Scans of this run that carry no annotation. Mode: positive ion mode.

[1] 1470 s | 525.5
**over 50%** 371.4
**15 to 50%** 481.5,437.5,287.1,283.3,265.2,243.2,221.1,177.2
**up to 15%** 525.5,507.1,393.3,353.3,327.4,309.3,308.7,239.2,223.2,199.0,195.3

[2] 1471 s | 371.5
**over 50%** 371.4,355.2
**15 to 50%** 343.5,327.3,315.2,265.3,177.1,133.0
**up to 15%** 353.4,329.4,325.4,317.3,313.0,312.3,311.2,283.3,260.2,218.2,208.1

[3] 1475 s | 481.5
**over 50%** 327.2
**15 to 50%** 287.2,243.3,221.1,199.0,177.0
**up to 15%** 437.5,393.5,349.4,309.3,283.4,265.2,239.2,155.0

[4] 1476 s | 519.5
**over 50%** 519.7
**15 to 50%** 503.3,281.2
**up to 15%** 494.2,476.7,415.5,371.8,349.8,340.8,330.1,305.5,298.3,265.1,215.4

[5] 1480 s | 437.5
**over 50%** 283.2
**15 to 50%** 287.1,243.2,177.1,133.0
**up to 15%** 393.4,349.4,265.2,239.2,221.2,198.9,195.2,155.0

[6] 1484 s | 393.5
**over 50%** 239.2
**15 to 50%** 177.1,132.9
**up to 15%** 349.4,305.2,287.1,243.1,221.1,198.8,195.2,155.0,150.9

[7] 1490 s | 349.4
**over 50%** 195.1
**15 to 50%** 177.1,133.0
**up to 15%** 305.2,261.3,243.1,198.9,151.0

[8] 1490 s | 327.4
**over 50%** 327.3,309.3,214.9,185.0,133.0
**15 to 50%** 255.3,232.9,216.0,187.8
**up to 15%** 310.4,299.2,295.2,283.6,281.3,267.3,256.3,253.1,239.1,229.3,226.4,221.4,201.4,187.0,182.6,175.2,172.0,169.2,168.0

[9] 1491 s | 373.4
**over 50%** 373.5,357.2
**15 to 50%** 345.6,337.3
**up to 15%** 356.1,355.2,313.2,290.0,133.0,120.5

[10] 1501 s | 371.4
**over 50%** 371.5,355.3
**15 to 50%** 315.2
**up to 15%** 354.7,353.6,303.3,221.1,217.0,197.1

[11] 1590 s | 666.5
**over 50%** 666.8
**up to 15%** 648.7,610.0,494.9

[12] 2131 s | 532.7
**over 50%** 532.6,510.8,475.3
**15 to 50%** 515.4,504.7,487.7,486.8,464.3,408.3,340.0
**up to 15%** 472.7,469.4,465.3,444.4,427.6,416.4,405.0,404.2,371.5,361.3,360.3,319.2,274.5,264.4,233.3,218.9,199.2,184.9

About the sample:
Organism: Actaea racemosa
MS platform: LTQ XL
Preparation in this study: Plant material and supplements extracted; some extracts fractionated by water-methanol steps; analysed by LC-MS/MS on an LTQ XL.
Material: leaf extract
Title: Analysis of botanicals and botanical supplements by LC-MS/MS-based molecular networking: approaches for annotating plant metabolites and authentication
Repository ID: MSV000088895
